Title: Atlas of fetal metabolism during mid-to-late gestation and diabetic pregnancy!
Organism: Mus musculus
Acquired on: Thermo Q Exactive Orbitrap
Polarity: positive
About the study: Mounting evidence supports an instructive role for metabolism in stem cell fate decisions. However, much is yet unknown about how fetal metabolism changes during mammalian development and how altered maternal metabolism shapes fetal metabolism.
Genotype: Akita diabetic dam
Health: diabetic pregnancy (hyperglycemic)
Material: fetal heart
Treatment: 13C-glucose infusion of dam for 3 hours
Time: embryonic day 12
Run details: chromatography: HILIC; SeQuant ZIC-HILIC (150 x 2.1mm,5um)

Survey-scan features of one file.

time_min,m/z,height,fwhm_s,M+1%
8.12,377.1510,3.4e4,19,-
8.12,423.1826,2.9e4,28,-
8.16,124.9997,3.1e5,18,-
8.16,102.0555,2.9e5,28,-
8.16,98.9841,1.9e5,15,-
8.16,339.1429,1.7e5,25,-
8.16,582.2112,1.3e5,18,-
8.16,351.1102,1.1e5,22,-
8.16,550.2056,1.1e5,12,-
8.16,103.0589,8.2e4,21,-
8.16,514.1364,7.3e4,12,-
8.16,91.7840,7.1e4,18,-
8.16,425.0443,6.2e4,25,-
8.16,71.0731,5.4e4,18,-
8.22,148.0404,3.0e5,28,-
8.22,353.1086,3.0e5,25,34
8.22,136.0514,2.6e5,12,-
8.22,148.0667,2.2e5,25,19
8.22,148.1085,2.0e5,21,-
8.22,359.1690,1.8e5,19,20
8.22,148.0657,1.7e5,25,-
8.22,86.0964,1.1e5,21,-
8.22,164.0740,7.6e4,19,-
8.22,80.9736,6.9e4,19,-
8.22,378.1242,6.8e4,12,-
8.22,148.0476,6.1e4,22,-
8.22,492.1546,5.9e4,12,-
8.22,156.0420,4.7e4,19,-
8.22,152.0713,4.6e4,28,-
8.22,313.1758,3.9e4,97,-
8.22,71.0717,2.5e4,28,-
8.27,159.0766,2.5e5,25,15
8.27,137.0550,2.2e5,13,-
8.27,360.1506,1.6e5,59,38
8.27,148.0137,1.6e5,22,-
8.27,331.0699,1.6e5,25,-
8.27,297.5885,1.5e5,19,-
8.27,325.1199,1.2e5,19,50
8.27,336.1404,1.2e5,19,-
8.27,800.2460,1.1e5,28,-
